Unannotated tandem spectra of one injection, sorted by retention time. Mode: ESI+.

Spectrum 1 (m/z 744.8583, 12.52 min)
(158.9665 | 28), (200.9562 | 68), (221.9730 | 35), (226.9551 | 59), (265.9666 | 100), (266.9678 | 20), (268.9651 | 26), (270.9834 | 40), (277.1901 | 16), (334.9513 | 18), (336.9336 | 100), (373.7913 | 17), (389.2151 | 18), (390.0676 | 18), (390.2878 | 18), (401.9493 | 21), (402.9482 | 18), (406.9436 | 21), (417.2172 | 18), (430.9253 | 18), (446.8816 | 18), (465.3958 | 28), (469.9257 | 22), (472.9033 | 25), (473.9291 | 30), (502.8954 | 21), (506.3916 | 24), (507.5298 | 20), (530.4747 | 17), (539.5478 | 19), (543.1132 | 21), (545.0769 | 18), (575.8834 | 22), (617.5009 | 24), (654.8334 | 17), (683.6585 | 19)

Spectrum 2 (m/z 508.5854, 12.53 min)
(135.0041 | 4), (158.9655 | 4), (161.8339 | 2), (173.0817 | 3), (174.9457 | 3), (226.9494 | 4), (239.9692 | 3), (251.1647 | 3), (252.2698 | 3), (254.2756 | 4), (270.3172 | 4), (279.1551 | 2), (298.9188 | 4), (303.2215 | 2), (308.3443 | 3), (371.1641 | 2), (373.1413 | 2), (381.3010 | 3), (441.2994 | 3), (443.2540 | 3), (464.5293 | 7), (465.5289 | 6), (466.5214 | 2), (470.3636 | 1), (495.1154 | 3), (505.3083 | 2), (505.8364 | 3), (506.4274 | 2), (506.9739 | 2), (508.5853 | 100)

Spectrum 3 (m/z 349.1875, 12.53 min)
(210.9815 | 32), (214.9867 | 28), (331.2029 | 22), (347.1716 | 18), (347.2458 | 24), (349.1899 | 100)

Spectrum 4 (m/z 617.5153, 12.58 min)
(134.9995 | 18), (136.1163 | 23), (150.1315 | 28), (151.1327 | 19), (158.9629 | 36), (216.9199 | 20), (217.1016 | 26), (226.9550 | 60), (230.9273 | 16), (239.9599 | 19), (247.9641 | 22), (265.9706 | 23), (345.1647 | 16), (349.0059 | 25), (365.9222 | 16), (367.9236 | 26), (389.3486 | 15), (394.9094 | 20), (396.8932 | 18), (465.2241 | 18), (466.9170 | 19), (469.9364 | 21), (480.9849 | 18), (502.8731 | 23), (544.4359 | 23), (549.3740 | 17), (556.7784 | 15), (561.8900 | 29), (570.2378 | 17), (578.4893 | 21), (584.5699 | 25), (614.4681 | 24), (615.3417 | 17), (615.4157 | 21), (615.5901 | 15), (617.5117 | 100)

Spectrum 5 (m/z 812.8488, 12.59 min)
(129.9874 | 8), (135.1056 | 11), (150.1288 | 100), (151.1351 | 12), (151.1571 | 8), (158.9730 | 8), (207.9886 | 9), (226.9562 | 35), (270.9719 | 8), (294.9431 | 8), (326.9572 | 8), (345.1093 | 8), (362.9277 | 17), (363.9262 | 10), (402.9467 | 14), (404.9252 | 16), (418.9792 | 10), (420.8920 | 11), (469.9385 | 8), (472.9117 | 18), (474.9473 | 9), (475.8786 | 9), (498.9103 | 9), (501.3078 | 10), (540.8876 | 26), (541.9404 | 9), (566.8931 | 8), (605.9141 | 11), (608.8806 | 16), (610.8967 | 16), (674.8408 | 11), (676.8586 | 8), (676.9077 | 11), (706.6036 | 11), (809.5945 | 14), (810.6072 | 8)

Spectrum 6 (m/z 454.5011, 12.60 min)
(150.1288 | 22), (156.1427 | 22), (163.0667 | 21), (164.9399 | 34), (198.2267 | 18), (202.2142 | 19), (204.2286 | 21), (222.9139 | 21), (226.2560 | 38), (226.2843 | 22), (227.2493 | 8), (230.2508 | 26), (254.2811 | 21), (259.2784 | 26), (282.3198 | 21), (289.9445 | 7), (296.3369 | 22), (297.3312 | 22), (324.3678 | 11), (380.4193 | 18), (390.9013 | 19), (413.2631 | 19), (432.9236 | 10), (436.4962 | 10), (437.4872 | 40), (438.2485 | 8), (440.3216 | 12), (449.9623 | 13), (454.5004 | 100)

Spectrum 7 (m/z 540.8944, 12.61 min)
(129.9908 | 19), (132.9899 | 20), (135.0017 | 35), (135.1059 | 27), (158.9660 | 45), (160.9641 | 15), (197.9789 | 20), (200.9524 | 100), (200.9878 | 15), (201.0217 | 8), (201.9596 | 43), (226.9514 | 21), (244.0529 | 24), (265.9558 | 42), (268.9683 | 20), (269.0075 | 22), (270.9728 | 20), (279.0820 | 13), (282.2728 | 14), (282.3130 | 15), (286.3130 | 14), (297.1768 | 17), (309.9364 | 8), (310.9218 | 27), (335.1043 | 16), (336.9320 | 11), (380.9630 | 25), (418.2789 | 8), (437.5072 | 15), (450.1903 | 5), (482.5181 | 11), (492.5238 | 19), (538.5975 | 31), (539.1503 | 18)

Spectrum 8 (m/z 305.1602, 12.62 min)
(144.0943 | 41), (160.1118 | 54), (177.8453 | 5), (179.8254 | 17), (212.2377 | 44), (213.2307 | 10), (213.2539 | 50), (284.0209 | 42), (305.1584 | 100)

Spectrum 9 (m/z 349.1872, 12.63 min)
(97.0253 | 17), (213.0128 | 17), (233.1282 | 20), (289.1758 | 21), (292.2365 | 19), (322.1100 | 12), (333.1653 | 14), (335.1772 | 14), (347.2087 | 14), (349.1855 | 100)

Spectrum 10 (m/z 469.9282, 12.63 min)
(129.9890 | 100), (145.9590 | 23), (151.0691 | 34), (151.1302 | 33), (158.9675 | 70), (159.9733 | 36), (198.9587 | 30), (200.9504 | 55), (226.9566 | 59), (264.0300 | 22), (265.9575 | 35), (326.8997 | 14), (332.8929 | 29), (347.1754 | 26), (409.1950 | 33), (430.1206 | 10), (434.2538 | 40), (467.3170 | 53), (467.5136 | 47)

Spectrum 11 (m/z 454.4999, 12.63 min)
(134.9995 | 40), (162.9447 | 27), (208.9858 | 20), (226.2525 | 42), (226.9674 | 23), (227.2733 | 44), (230.2630 | 29), (230.9242 | 20), (231.2601 | 17), (250.9471 | 6), (252.9689 | 21), (254.2856 | 51), (255.2913 | 21), (258.2827 | 26), (283.3204 | 19), (283.8130 | 20), (286.3197 | 23), (335.1553 | 22), (384.3110 | 26), (385.1893 | 11), (436.4906 | 57), (437.4958 | 20), (451.0691 | 19), (454.5005 | 100)

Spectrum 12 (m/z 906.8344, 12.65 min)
(162.0517 | 9), (175.0747 | 8), (214.9838 | 9), (216.9261 | 8), (226.9533 | 21), (294.9522 | 9), (295.9533 | 14), (333.2743 | 8), (336.9357 | 9), (338.9332 | 8), (362.9280 | 61), (363.9452 | 10), (376.8952 | 10), (378.9186 | 8), (401.9207 | 11), (414.2468 | 10), (427.2321 | 11), (430.9162 | 100), (431.9210 | 18), (443.9247 | 8), (498.0158 | 9), (498.9041 | 53), (500.9202 | 11), (511.9061 | 13), (566.8923 | 42), (567.8989 | 11), (567.9352 | 8), (570.8843 | 13), (635.8819 | 14), (644.3792 | 10), (746.5169 | 8), (770.7448 | 8), (777.1840 | 10), (795.6346 | 10), (840.4911 | 9), (904.5460 | 8)

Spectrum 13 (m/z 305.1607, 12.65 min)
(91.0536 | 27), (92.0564 | 6), (150.9639 | 10), (212.2380 | 100), (273.1361 | 17), (289.1758 | 21), (305.1616 | 75)

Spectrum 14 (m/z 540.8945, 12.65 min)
(129.9882 | 33), (132.9906 | 11), (133.9886 | 32), (135.0049 | 34), (150.1312 | 18), (158.9649 | 32), (184.0345 | 17), (197.9717 | 16), (198.9643 | 18), (200.9539 | 100), (207.9456 | 16), (226.9561 | 41), (255.3040 | 14), (265.1339 | 17), (265.8376 | 22), (265.9643 | 22), (268.9389 | 17), (268.9651 | 16), (270.9775 | 32), (280.2968 | 18), (282.3084 | 10), (293.1388 | 12), (298.9222 | 21), (327.1372 | 13), (330.8843 | 11), (335.1225 | 16), (345.2091 | 12), (393.1592 | 17), (405.3313 | 12), (420.8634 | 11), (438.4610 | 17), (535.3723 | 14), (538.3188 | 14), (538.5961 | 22), (539.2889 | 11), (539.3259 | 19)

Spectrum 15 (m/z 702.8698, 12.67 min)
(90.9807 | 5), (123.0440 | 4), (135.0018 | 4), (158.9640 | 3), (164.0823 | 4), (197.0823 | 4), (216.9286 | 4), (226.9533 | 100), (227.9568 | 16), (228.9566 | 3), (232.1113 | 3), (239.9568 | 3), (244.9865 | 3), (270.9860 | 3), (294.9412 | 20), (296.9984 | 3), (339.2985 | 5), (352.0987 | 3), (353.2685 | 3), (362.9290 | 29), (363.9332 | 5), (364.9158 | 3), (372.9722 | 3), (381.2932 | 4), (392.9067 | 3), (417.1481 | 3), (430.9162 | 9), (437.1868 | 3), (498.9073 | 5), (556.8488 | 3), (562.3005 | 3), (592.8465 | 3), (599.5818 | 4), (692.7534 | 3), (695.9471 | 4), (700.9227 | 3)

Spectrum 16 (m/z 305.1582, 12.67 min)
(91.0509 | 35), (92.0564 | 21), (172.1143 | 26), (184.0696 | 17), (212.2405 | 42), (289.1792 | 41), (290.1852 | 24), (305.1580 | 100)

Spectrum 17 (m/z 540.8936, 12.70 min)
(106.9491 | 26), (120.0796 | 31), (129.9927 | 26), (130.9877 | 16), (135.0078 | 100), (158.9630 | 48), (162.9396 | 21), (197.0739 | 12), (200.9539 | 96), (216.9273 | 16), (226.9517 | 90), (230.9303 | 32), (254.2943 | 23), (261.1565 | 19), (268.2996 | 18), (269.9942 | 22), (270.9817 | 27), (272.9289 | 16), (282.3297 | 22), (285.0616 | 10), (298.9291 | 19), (301.2183 | 19), (315.0058 | 9), (338.0471 | 20), (362.9284 | 18), (375.1547 | 19), (387.2505 | 11), (473.3552 | 27), (474.0656 | 12), (490.8424 | 14), (492.5370 | 15), (506.7723 | 24), (538.5958 | 23), (538.6065 | 33), (538.6467 | 22), (539.2196 | 17)

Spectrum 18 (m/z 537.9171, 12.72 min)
(129.9888 | 57), (130.9893 | 8), (132.9883 | 12), (140.0499 | 15), (158.9622 | 17), (197.9815 | 16), (198.9643 | 9), (200.9550 | 100), (226.9547 | 32), (241.2781 | 8), (254.3001 | 15), (255.3040 | 15), (257.7137 | 9), (262.9445 | 15), (265.9680 | 27), (282.2772 | 32), (282.3163 | 17), (284.2927 | 10), (298.9257 | 16), (299.9313 | 15), (329.1705 | 15), (352.8721 | 15), (368.1412 | 14), (368.9015 | 5), (404.9187 | 7), (406.8954 | 11), (449.3546 | 14), (482.5225 | 12), (502.8865 | 7), (520.5699 | 11), (534.8612 | 10), (535.3237 | 14), (535.4091 | 14), (535.4597 | 8), (536.2706 | 11), (536.3213 | 23)

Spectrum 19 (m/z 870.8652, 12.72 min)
(216.9199 | 30), (217.0987 | 37), (226.9536 | 100), (226.9914 | 34), (227.9659 | 20), (242.9256 | 23), (270.9827 | 32), (327.0004 | 26), (362.9370 | 31), (363.9224 | 22), (394.8935 | 22), (415.2642 | 26), (430.9210 | 25), (459.8994 | 35), (490.4589 | 30), (491.6805 | 30), (498.9232 | 23), (499.9185 | 21), (530.8460 | 22), (541.8802 | 23), (566.8880 | 30), (610.9360 | 29), (634.9415 | 27), (663.8582 | 21), (666.8493 | 32), (682.8105 | 22), (702.8630 | 29), (731.5790 | 20), (735.8215 | 21), (745.8428 | 29), (760.7986 | 23), (784.3298 | 25), (866.6145 | 30), (867.6773 | 29), (868.1267 | 22), (870.8673 | 23)

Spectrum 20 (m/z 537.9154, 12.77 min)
(107.9745 | 20), (123.0440 | 18), (129.9902 | 35), (131.1563 | 14), (135.0041 | 15), (158.9665 | 20), (197.9781 | 30), (198.9615 | 13), (199.9762 | 17), (200.9534 | 100), (215.9800 | 16), (226.9566 | 18), (254.2747 | 13), (265.9634 | 26), (266.9680 | 21), (268.2976 | 18), (269.0695 | 15), (282.3196 | 14), (293.1899 | 14), (297.1665 | 13), (298.9154 | 15), (336.9174 | 16), (337.0453 | 18), (367.8320 | 14), (368.9512 | 16), (395.0082 | 15), (434.8886 | 14), (481.5262 | 16), (492.5370 | 13), (497.2433 | 12), (509.0643 | 18), (523.5575 | 13), (535.2847 | 16), (535.3255 | 16), (535.3314 | 14), (535.3503 | 18)

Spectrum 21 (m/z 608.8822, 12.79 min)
(129.9883 | 19), (130.9893 | 12), (135.0069 | 20), (151.1302 | 14), (158.9652 | 13), (159.9657 | 11), (161.1384 | 10), (197.9742 | 25), (200.9530 | 100), (226.9544 | 33), (240.7745 | 10), (249.1721 | 12), (265.9643 | 12), (270.9826 | 20), (275.1296 | 12), (281.8985 | 10), (282.3082 | 11), (298.9154 | 10), (336.0814 | 12), (336.9315 | 14), (362.9246 | 11), (448.8619 | 10), (473.2167 | 11), (475.2840 | 10), (488.8514 | 11), (499.3135 | 12), (502.3957 | 9), (505.3128 | 14), (520.5851 | 15), (538.5896 | 11), (538.6156 | 10), (566.4517 | 12), (605.7328 | 11), (606.3893 | 12), (606.8207 | 9), (607.3626 | 11)

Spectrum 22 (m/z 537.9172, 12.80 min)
(129.8944 | 21), (129.9880 | 100), (132.9883 | 23), (158.9646 | 57), (162.0567 | 14), (172.1221 | 22), (197.9878 | 27), (198.9762 | 22), (200.9510 | 85), (204.9174 | 18), (206.1157 | 24), (221.9789 | 14), (226.9550 | 18), (230.9242 | 24), (255.2881 | 16), (256.2653 | 21), (265.1080 | 18), (265.9679 | 40), (268.2996 | 21), (279.8539 | 17), (290.0022 | 26), (298.9119 | 19), (300.9558 | 24), (325.1245 | 28), (338.9149 | 19), (354.2942 | 13), (379.9188 | 23), (398.8702 | 18), (433.2922 | 14), (454.5290 | 17), (465.0396 | 20), (492.5547 | 14), (521.6057 | 16), (534.5327 | 14), (534.5936 | 29), (535.5954 | 15)

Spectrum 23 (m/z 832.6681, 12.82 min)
(135.0064 | 11), (158.9616 | 23), (200.9552 | 14), (207.9972 | 12), (218.9206 | 19), (226.9539 | 48), (227.0453 | 13), (242.9208 | 12), (270.9771 | 9), (281.9586 | 10), (294.9394 | 11), (352.8986 | 16), (353.9047 | 10), (354.9013 | 16), (362.9305 | 27), (420.8827 | 22), (422.8891 | 12), (423.8983 | 15), (424.9110 | 11), (430.9109 | 15), (472.8964 | 10), (488.8470 | 13), (498.9035 | 12), (529.4026 | 11), (556.8676 | 10), (569.5251 | 10), (625.5088 | 9), (626.9182 | 9), (629.3573 | 11), (633.8087 | 12), (660.8516 | 12), (693.5655 | 10), (761.8639 | 10), (769.7064 | 11), (830.5583 | 13), (832.6670 | 100)

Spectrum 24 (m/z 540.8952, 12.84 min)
(97.0665 | 25), (129.9897 | 20), (135.0032 | 55), (136.0096 | 14), (136.8674 | 16), (137.0118 | 17), (151.0715 | 16), (158.9623 | 23), (159.9697 | 19), (197.9762 | 23), (198.0810 | 17), (200.9529 | 100), (201.9568 | 21), (202.9932 | 19), (222.9734 | 14), (223.0596 | 23), (226.9544 | 16), (230.9273 | 26), (251.1079 | 15), (265.9656 | 17), (270.9794 | 14), (282.3239 | 21), (283.3304 | 16), (295.0843 | 18), (299.9244 | 14), (336.9503 | 30), (345.1610 | 14), (382.8843 | 14), (420.3614 | 14), (420.8756 | 16), (470.4025 | 15), (506.9605 | 15), (520.4292 | 16), (538.3696 | 20), (538.5935 | 42), (538.7160 | 17)

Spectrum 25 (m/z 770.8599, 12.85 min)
(107.9683 | 6), (137.1376 | 6), (150.1305 | 6), (151.0324 | 5), (158.9652 | 15), (164.0160 | 8), (184.0748 | 16), (226.9533 | 100), (227.9557 | 6), (228.9536 | 5), (229.0048 | 5), (249.1564 | 5), (255.9308 | 6), (267.0623 | 7), (294.9398 | 23), (341.3207 | 7), (353.8972 | 6), (354.8901 | 7), (362.9317 | 40), (362.9701 | 7), (363.9277 | 5), (364.9406 | 5), (366.1773 | 5), (404.9147 | 5), (417.0058 | 6), (430.9184 | 44), (431.9256 | 12), (432.9240 | 5), (498.9123 | 14), (508.5750 | 6), (518.1842 | 5), (566.8924 | 6), (631.3810 | 5), (638.7736 | 5), (713.5402 | 5), (769.3309 | 5)

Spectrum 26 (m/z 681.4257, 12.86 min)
(90.9807 | 12), (105.0721 | 15), (137.0980 | 16), (147.1154 | 18), (158.9626 | 18), (169.1558 | 11), (189.1671 | 18), (195.1008 | 11), (206.8879 | 14), (226.9510 | 15), (265.9641 | 15), (269.0107 | 11), (270.9768 | 35), (271.9795 | 11), (320.9608 | 15), (325.0779 | 12), (327.0652 | 12), (341.3096 | 13), (345.2054 | 12), (352.9058 | 15), (362.9398 | 14), (366.9089 | 11), (383.1416 | 12), (405.9125 | 12), (407.1444 | 11), (407.9720 | 15), (428.3846 | 11), (436.8705 | 11), (457.1890 | 12), (461.9247 | 14), (513.2488 | 11), (536.8883 | 13), (617.5001 | 23), (617.5173 | 15), (662.7203 | 14), (681.4337 | 100)

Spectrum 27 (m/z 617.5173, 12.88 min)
(118.9765 | 23), (129.9879 | 22), (132.9883 | 26), (158.9655 | 45), (200.9574 | 25), (211.0422 | 19), (218.9206 | 21), (226.9563 | 65), (230.9333 | 40), (265.9611 | 35), (289.1013 | 17), (305.2453 | 21), (313.2767 | 14), (335.2610 | 17), (339.3071 | 13), (340.3637 | 12), (343.1414 | 26), (345.1943 | 16), (346.9380 | 17), (352.8946 | 30), (362.9322 | 14), (363.9490 | 20), (369.9075 | 25), (381.3010 | 21), (388.8344 | 17), (395.1902 | 14), (430.9258 | 13), (437.1243 | 18), (459.1912 | 18), (462.8918 | 15), (498.8867 | 12), (551.2928 | 18), (578.8148 | 19), (614.3251 | 15), (615.3268 | 13), (617.5167 | 100)

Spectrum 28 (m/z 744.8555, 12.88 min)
(158.9644 | 100), (184.0748 | 28), (200.9540 | 27), (222.1836 | 25), (226.9547 | 76), (265.9646 | 24), (268.9662 | 34), (270.9829 | 29), (297.9871 | 25), (336.9331 | 62), (337.9374 | 25), (338.9699 | 27), (362.9183 | 56), (364.9330 | 33), (375.9414 | 23), (401.9455 | 51), (404.9828 | 25), (430.9178 | 55), (447.8918 | 24), (469.9240 | 63), (472.9098 | 38), (474.9464 | 71), (498.9140 | 24), (540.8786 | 58), (542.8887 | 29), (556.8676 | 29), (601.5180 | 25), (605.5480 | 25), (605.9164 | 29), (609.8838 | 25), (617.5191 | 30), (698.1750 | 24), (709.3770 | 87), (740.6991 | 24), (741.3709 | 29), (742.5621 | 26)

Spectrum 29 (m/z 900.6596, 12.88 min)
(150.1276 | 52), (158.9628 | 29), (160.9691 | 25), (218.9294 | 31), (226.9540 | 97), (265.9608 | 23), (281.1371 | 25), (352.9207 | 31), (354.9013 | 34), (362.9304 | 56), (386.9412 | 25), (401.9406 | 25), (404.9227 | 25), (406.9742 | 28), (423.1815 | 32), (430.9199 | 36), (431.9138 | 28), (474.9326 | 23), (488.8690 | 23), (498.9070 | 50), (531.0524 | 26), (556.8640 | 53), (558.8136 | 25), (581.9120 | 22), (618.5152 | 22), (624.8449 | 28), (626.8584 | 31), (706.8469 | 25), (759.2897 | 23), (769.5849 | 24), (774.5452 | 23), (800.7963 | 25), (817.0186 | 28), (832.6792 | 100), (833.6642 | 56), (834.5932 | 30)

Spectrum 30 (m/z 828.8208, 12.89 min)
(123.9398 | 22), (157.0816 | 26), (158.9605 | 50), (159.0132 | 30), (200.9511 | 20), (226.9544 | 100), (231.1602 | 19), (270.9859 | 27), (294.9441 | 28), (336.9335 | 34), (362.9410 | 16), (420.8872 | 73), (422.8950 | 26), (430.9221 | 30), (485.9077 | 20), (486.9234 | 23), (488.8667 | 22), (488.8963 | 19), (493.1202 | 17), (540.8983 | 17), (558.8650 | 19), (566.8828 | 18), (600.8348 | 22), (621.9252 | 17), (623.8871 | 21), (627.8903 | 20), (634.8683 | 24), (644.5358 | 22), (693.8433 | 26), (723.5482 | 27), (756.5721 | 18), (760.8315 | 33), (769.1709 | 25), (824.6306 | 21), (825.9226 | 31), (826.9525 | 25)

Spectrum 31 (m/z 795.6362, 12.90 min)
(136.1178 | 25), (145.0228 | 21), (146.9947 | 18), (158.9666 | 35), (184.0755 | 13), (200.9483 | 14), (226.9536 | 100), (244.9304 | 13), (265.9771 | 15), (307.3037 | 19), (341.1462 | 13), (362.9336 | 34), (373.1452 | 14), (386.9882 | 13), (402.9507 | 16), (407.9600 | 14), (430.9314 | 17), (446.9363 | 25), (465.2198 | 16), (498.9400 | 15), (530.8690 | 15), (542.9231 | 13), (638.8893 | 15), (643.2985 | 17), (676.8897 | 17), (680.8046 | 16), (683.8770 | 19), (706.8257 | 15), (710.3880 | 27), (711.3779 | 39), (791.5867 | 15), (791.6370 | 13), (792.3596 | 17), (793.6095 | 13), (793.6586 | 16), (795.6342 | 96)

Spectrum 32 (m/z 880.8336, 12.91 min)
(108.0821 | 29), (136.1142 | 31), (158.9639 | 28), (215.0917 | 34), (219.0620 | 36), (226.9526 | 76), (226.9794 | 29), (265.9537 | 27), (270.9723 | 32), (336.9279 | 30), (362.9340 | 29), (375.0506 | 28), (404.9181 | 27), (406.9637 | 31), (430.9189 | 70), (472.9142 | 39), (537.9329 | 43), (540.8893 | 30), (541.8941 | 28), (542.9323 | 28), (566.8935 | 58), (605.9043 | 36), (606.9009 | 27), (608.8854 | 100), (676.8604 | 41), (677.8894 | 35), (741.8857 | 39), (742.8889 | 26), (744.8536 | 28), (746.5223 | 43), (809.6133 | 28), (812.8715 | 26), (815.5629 | 34), (864.7934 | 27), (872.9300 | 27), (878.5840 | 30)

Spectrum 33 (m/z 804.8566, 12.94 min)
(183.0476 | 23), (200.9483 | 21), (226.9523 | 100), (317.1075 | 17), (350.0217 | 16), (362.9290 | 26), (403.2664 | 16), (406.9557 | 18), (430.9156 | 32), (431.9153 | 18), (446.9152 | 16), (447.2519 | 21), (472.9094 | 16), (498.9027 | 34), (499.9052 | 15), (514.9636 | 16), (536.5794 | 19), (566.8792 | 17), (583.2234 | 15), (591.5081 | 17), (600.8502 | 15), (612.0039 | 15), (634.8839 | 15), (666.8439 | 17), (669.5566 | 16), (669.9125 | 17), (670.5583 | 30), (674.7839 | 16), (692.8214 | 17), (709.3731 | 18), (733.2972 | 17), (764.4809 | 16), (783.5998 | 16), (801.6525 | 28), (802.6221 | 15), (803.1916 | 16)

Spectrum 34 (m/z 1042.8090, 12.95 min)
(158.9705 | 17), (181.0873 | 17), (218.9206 | 20), (226.9534 | 100), (319.1095 | 20), (348.7568 | 17), (362.9315 | 27), (374.9041 | 17), (407.1484 | 18), (422.8745 | 18), (430.9186 | 47), (432.9484 | 17), (447.8961 | 15), (449.9159 | 15), (498.9092 | 36), (499.9076 | 16), (540.9005 | 15), (566.8925 | 46), (566.9310 | 20), (567.9041 | 18), (598.8461 | 17), (634.8799 | 32), (638.8793 | 15), (702.8683 | 22), (704.8799 | 25), (724.8925 | 16), (727.3970 | 17), (768.8949 | 18), (770.8680 | 17), (837.5741 | 16), (838.8448 | 20), (846.6066 | 18), (880.8743 | 16), (883.2563 | 15), (906.8579 | 17), (956.6682 | 18)

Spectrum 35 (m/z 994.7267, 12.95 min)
(129.9874 | 31), (158.9671 | 39), (226.9497 | 74), (265.9674 | 25), (270.9925 | 24), (336.9320 | 21), (353.0927 | 23), (362.9371 | 34), (370.9801 | 29), (401.9526 | 22), (430.9382 | 21), (446.8855 | 29), (447.8903 | 23), (448.9244 | 28), (469.9364 | 22), (499.9085 | 35), (513.9344 | 22), (566.8828 | 27), (584.9020 | 26), (608.9012 | 22), (635.8897 | 21), (650.8835 | 30), (652.9060 | 30), (653.9119 | 24), (673.8692 | 27), (678.9210 | 26), (719.8431 | 25), (723.6071 | 23), (725.2087 | 22), (745.8536 | 22), (923.4686 | 24), (927.6124 | 22), (928.7317 | 29), (942.4893 | 25), (963.9518 | 24), (994.7237 | 100)

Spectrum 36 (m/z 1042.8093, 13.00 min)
(158.9622 | 43), (226.9527 | 100), (228.9596 | 21), (242.9322 | 19), (310.9007 | 26), (366.0935 | 19), (430.9187 | 52), (431.9220 | 31), (447.1719 | 20), (447.9213 | 23), (472.9180 | 22), (498.9054 | 39), (499.9057 | 20), (566.8958 | 89), (608.8766 | 19), (609.1222 | 17), (632.7469 | 18), (634.8838 | 60), (643.5308 | 19), (644.5611 | 19), (679.9688 | 32), (701.2388 | 18), (702.8711 | 75), (722.6063 | 21), (736.6046 | 19), (768.1832 | 21), (770.8517 | 62), (771.8458 | 19), (773.5375 | 22), (838.8632 | 43), (865.5368 | 23), (896.7934 | 20), (910.2352 | 27), (924.1703 | 26), (935.5552 | 19), (968.7217 | 20)

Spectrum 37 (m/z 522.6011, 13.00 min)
(158.9688 | 9), (162.9371 | 7), (200.9568 | 5), (204.0636 | 6), (216.9228 | 9), (226.9520 | 6), (230.9341 | 8), (231.9355 | 5), (235.9658 | 8), (242.2839 | 6), (252.9942 | 6), (263.1285 | 5), (270.3115 | 6), (271.1170 | 7), (272.9322 | 9), (281.0670 | 6), (318.9531 | 6), (366.9317 | 7), (382.8921 | 7), (386.1938 | 8), (475.3057 | 3), (488.7766 | 6), (513.6502 | 2), (518.0574 | 3), (518.3790 | 5), (520.2794 | 7), (520.3565 | 8), (520.5790 | 5), (522.6035 | 100)

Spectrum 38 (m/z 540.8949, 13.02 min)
(135.0017 | 15), (158.9638 | 8), (190.0605 | 8), (197.9830 | 7), (198.9783 | 8), (200.9536 | 100), (203.1549 | 7), (203.2570 | 5), (226.9539 | 14), (233.1646 | 9), (238.1168 | 6), (242.9317 | 8), (243.9409 | 8), (255.2964 | 8), (261.1436 | 11), (268.9324 | 8), (270.9832 | 6), (272.1667 | 7), (282.3163 | 7), (299.9347 | 6), (307.1468 | 10), (310.9299 | 10), (336.9334 | 10), (396.9091 | 6), (418.9018 | 8), (439.3491 | 5), (463.1916 | 4), (466.2635 | 5), (467.2697 | 8), (482.5312 | 6), (483.5504 | 4), (503.8286 | 9), (537.3449 | 6), (538.5933 | 8), (538.8083 | 7)

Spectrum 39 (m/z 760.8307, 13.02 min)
(158.9611 | 40), (184.0737 | 18), (200.9528 | 25), (216.9218 | 53), (226.9525 | 100), (227.9639 | 37), (265.9576 | 28), (281.9352 | 18), (285.9124 | 17), (294.9386 | 42), (310.9340 | 17), (313.9189 | 18), (352.9030 | 50), (353.0516 | 17), (353.9139 | 30), (354.9014 | 19), (355.0288 | 19), (378.9302 | 17), (384.2251 | 19), (390.8777 | 20), (420.8806 | 22), (420.9491 | 18), (422.8745 | 33), (422.9073 | 20), (426.8578 | 19), (430.9446 | 18), (488.8638 | 24), (502.2262 | 22), (507.1532 | 21), (595.8596 | 18), (607.7771 | 33), (608.9257 | 18), (620.6106 | 20), (692.8477 | 17), (696.5720 | 18), (758.4344 | 19)

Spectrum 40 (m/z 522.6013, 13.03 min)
(158.9680 | 7), (162.9396 | 5), (164.9221 | 6), (184.9806 | 5), (200.9557 | 9), (203.0698 | 7), (208.9426 | 8), (224.9839 | 8), (226.9496 | 8), (230.9394 | 8), (240.2776 | 7), (241.0062 | 8), (247.1719 | 6), (265.9641 | 3), (268.9455 | 7), (270.3348 | 7), (276.9350 | 7), (277.1735 | 7), (281.0103 | 5), (298.9190 | 6), (320.1164 | 5), (335.2100 | 6), (336.9320 | 5), (366.9051 | 11), (409.1588 | 5), (411.1741 | 5), (457.2613 | 6), (477.1559 | 5), (489.3048 | 12), (516.7536 | 4), (519.3063 | 6), (519.5352 | 7), (522.6022 | 100)

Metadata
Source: Homo sapiens
Mass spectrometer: maXis
Clinical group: cystic fibrosis
Material: sputum
Method: Bruker maXis qTOF, positive mode, LC-MS/MS
Extract: ethyl acetate then methanol
Dataset: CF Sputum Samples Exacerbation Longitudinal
